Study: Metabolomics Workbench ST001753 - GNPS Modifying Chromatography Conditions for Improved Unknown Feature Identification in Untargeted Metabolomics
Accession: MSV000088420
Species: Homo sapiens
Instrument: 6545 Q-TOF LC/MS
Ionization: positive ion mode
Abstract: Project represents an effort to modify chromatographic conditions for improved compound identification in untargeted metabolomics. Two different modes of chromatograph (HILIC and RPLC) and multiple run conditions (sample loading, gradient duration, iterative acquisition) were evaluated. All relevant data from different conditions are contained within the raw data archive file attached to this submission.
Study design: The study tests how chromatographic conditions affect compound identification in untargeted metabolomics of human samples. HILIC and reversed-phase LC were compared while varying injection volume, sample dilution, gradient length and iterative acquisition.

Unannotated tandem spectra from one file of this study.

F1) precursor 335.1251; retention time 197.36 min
- main peaks [> 25 %]: 335.1248
- other peaks [≤ 25 %]: 89.0602; 179.8907; 303.2277; 271.1050; 266.9634; 271.1676; 228.2295

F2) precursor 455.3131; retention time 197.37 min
- main peaks [> 25 %]: 455.3092
- other peaks [≤ 25 %]: 290.7929; 200.1150; 59.0490; 318.7874; 315.1542; 408.7873; 75.0986; 365.7941; 253.1418; 409.7921; 277.9364; 272.1767; 318.9962; 423.3120; 275.7967; 173.0760; 253.1592; 330.1778; 289.7841; 173.8598; 280.9375

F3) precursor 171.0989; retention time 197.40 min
- main peaks [> 25 %]: 79.9545; 54.9455; 72.9374; 55.0552; 53.9473; 98.9613; 80.9479
- other peaks [≤ 25 %]: 157.9586; 71.0490; 54.9609; 55.0712; 143.0560; 79.9896; 54.9835

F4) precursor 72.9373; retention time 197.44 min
- main peaks [> 25 %]: 55.9342; 45.0335; 72.9371
- other peaks [≤ 25 %]: 44.0496; 41.0383; 43.0168

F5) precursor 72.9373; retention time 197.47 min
- main peaks [> 25 %]: 55.9340; 72.9367; 43.0538
- other peaks [≤ 25 %]: 45.0329; 42.0333; 43.0189; 41.0376; 58.0648; 44.0102; 45.2097; 43.0738

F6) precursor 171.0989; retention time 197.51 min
- main peaks [> 25 %]: 53.9484; 156.0209; 87.0431; 110.0577; 96.9360; 97.9382; 93.9738
- other peaks [≤ 25 %]: 81.0683; 92.9670; 156.0483; 49.9447

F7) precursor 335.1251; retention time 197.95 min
- main peaks [> 25 %]: 335.1251; 90.9763; 237.0034; 175.1098
- other peaks [≤ 25 %]: 228.9028; 277.1335; 174.0303; 85.0382; 303.0816; 303.2209; 91.0101; 228.9375

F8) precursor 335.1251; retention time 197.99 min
- main peaks [> 25 %]: 335.1228; 193.1336
- other peaks [≤ 25 %]: 89.0566; 231.0923; 289.1348; 303.2271; 299.1947; 303.2654

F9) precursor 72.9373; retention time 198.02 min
- main peaks [> 25 %]: 55.9345; 72.9372; 45.0335; 44.0494
- other peaks [≤ 25 %]: 53.0391; 42.0329; 41.0383; 44.7138; 43.2226

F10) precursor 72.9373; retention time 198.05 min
- main peaks [> 25 %]: 72.9373; 55.9347
- other peaks [≤ 25 %]: 56.0488; 45.0339; 43.0175; 54.7229; 46.0662

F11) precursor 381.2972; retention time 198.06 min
- main peaks [> 25 %]: 381.2948; 135.0025
- other peaks [≤ 25 %]: 245.7985; 349.2292; 185.0390; 270.0409; 111.0394; 300.8487; 170.9688; 97.1010; 144.9930; 306.8130; 137.0282; 335.1950; 378.6762; 363.1272; 337.2545; 135.0619; 246.8077

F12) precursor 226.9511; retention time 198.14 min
- main peaks [> 25 %]: 90.9762
- other peaks [≤ 25 %]: 137.0078; 69.0694; 107.0092; 121.0634; 199.0959; 124.9536; 197.0293

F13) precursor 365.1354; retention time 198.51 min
- main peaks [> 25 %]: 365.1329
- other peaks [≤ 25 %]: 333.1976; 243.1011; 185.0448; 74.0958; 263.1251; 281.1445; 203.0494; 262.2124; 160.9618; 193.0733; 307.2768; 318.7911; 158.9559; 333.2571; 149.0783; 284.9269; 203.0983

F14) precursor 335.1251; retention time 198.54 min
- main peaks [> 25 %]: 335.1262; 303.2275
- other peaks [≤ 25 %]: 175.1101; 289.0666; 163.1453; 101.0221; 64.9760; 198.9775; 115.0035; 275.0904; 175.1406; 212.8672; 303.3119

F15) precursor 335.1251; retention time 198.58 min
- main peaks [> 25 %]: 335.1238; 285.2530
- other peaks [≤ 25 %]: 289.0096; 149.0958; 179.1449; 173.0669; 88.9771; 303.1449; 258.9902; 303.0739; 280.3062; 90.9784

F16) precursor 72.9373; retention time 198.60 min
- main peaks [> 25 %]: 72.9362; 45.0343; 44.0497; 55.9343; 41.0390; 42.0330
- other peaks [≤ 25 %]: 43.0359; 43.0174; 58.0413; 55.1881; 58.0602; 45.0659

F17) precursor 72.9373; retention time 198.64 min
- main peaks [> 25 %]: 55.9349; 45.0340; 72.9366
- other peaks [≤ 25 %]: 55.0551; 44.0110; 44.0495; 43.0558; 56.1526; 55.9689

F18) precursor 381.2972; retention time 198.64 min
- main peaks [> 25 %]: 381.2974; 290.9852; 121.0639; 177.9102; 80.9483
- other peaks [≤ 25 %]: 64.9776; 267.1006; 201.8872; 76.0458; 207.9646; 264.1129; 161.0571; 73.0421; 363.1811; 121.0857; 336.2829; 310.1572; 338.9175; 121.1016

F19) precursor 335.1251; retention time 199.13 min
- main peaks [> 25 %]: 335.1231
- other peaks [≤ 25 %]: 273.0670; 149.0233; 121.0990; 105.0135; 219.1605; 87.0425; 200.0288; 303.0201; 229.1918; 107.0951; 247.8545

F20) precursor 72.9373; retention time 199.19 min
- main peaks [> 25 %]: 72.9373; 55.9350; 45.0335; 44.0490; 45.0546
- other peaks [≤ 25 %]: 43.0425; 45.0824

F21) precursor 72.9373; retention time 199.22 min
- main peaks [> 25 %]: 44.0499; 43.0179; 72.9371; 45.0342
- other peaks [≤ 25 %]: 41.0392; 55.9340; 44.0135; 44.9969; 42.0340; 56.0496

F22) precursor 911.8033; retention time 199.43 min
- main peaks [> 25 %]: 911.8016
- other peaks [≤ 25 %]: 226.9507; 627.5275; 212.9702; 844.1411; 795.9639; 876.4551; 797.0909; 843.3412; 487.1185; 362.9284; 639.7925; 756.0836; 626.5124; 777.1123; 135.9051; 247.2408; 486.2049; 606.2976; 605.5527; 909.3791; 526.1242

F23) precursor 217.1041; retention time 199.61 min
- main peaks [> 25 %]: 217.1027; 156.8649; 140.8722; 184.8618
- other peaks [≤ 25 %]: 185.8680; 84.9335; 138.9773

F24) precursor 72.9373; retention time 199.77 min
- main peaks [> 25 %]: 55.9346; 72.9365; 45.0338
- other peaks [≤ 25 %]: 41.0384; 44.0480; 44.0128; 43.0174; 44.4481

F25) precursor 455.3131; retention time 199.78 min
- main peaks [> 25 %]: 455.3095
- other peaks [≤ 25 %]: 144.8665; 409.7851; 318.7843; 315.1548; 143.0461; 64.9751; 365.7899; 383.8253; 387.2533; 107.9665; 188.0363; 243.1425; 453.2207; 115.9603; 380.7792; 319.7910; 182.8872; 411.1086; 144.9135; 320.3891

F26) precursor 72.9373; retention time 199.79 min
- main peaks [> 25 %]: 44.0501; 72.9365; 45.0340; 55.9343
- other peaks [≤ 25 %]: 42.0337; 41.0392; 44.9964; 43.0532; 44.0794

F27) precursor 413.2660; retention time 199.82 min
- main peaks [> 25 %]: 413.2697; 301.1388
- other peaks [≤ 25 %]: 367.7950; 180.1100; 189.0113; 171.0059; 353.8145; 307.8201; 338.2455; 64.9786; 277.8059; 339.8409; 302.1378; 296.2190; 362.7748; 171.0460

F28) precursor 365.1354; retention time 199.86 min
- main peaks [> 25 %]: 365.1312
- other peaks [≤ 25 %]: 159.9643; 275.8049; 333.1217; 218.9045; 64.9752; 274.7947; 231.8001; 90.9749; 126.0502; 186.0644; 204.9868; 202.1174; 185.0450; 59.0477; 262.2070; 288.1122; 320.8933; 276.9241; 318.8155; 321.8715; 196.8922

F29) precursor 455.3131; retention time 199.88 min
- main peaks [> 25 %]: 455.3120
- other peaks [≤ 25 %]: 196.9610; 290.7883; 315.1564; 318.8412; 318.7948; 320.7868; 154.0444; 340.7101; 368.7940; 329.1655

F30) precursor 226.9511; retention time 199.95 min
- main peaks [> 25 %]: 90.9766
- other peaks [≤ 25 %]: 167.0200; 197.0290; 83.0491; 139.0472; 137.0095; 73.0393; 149.9930; 92.9841
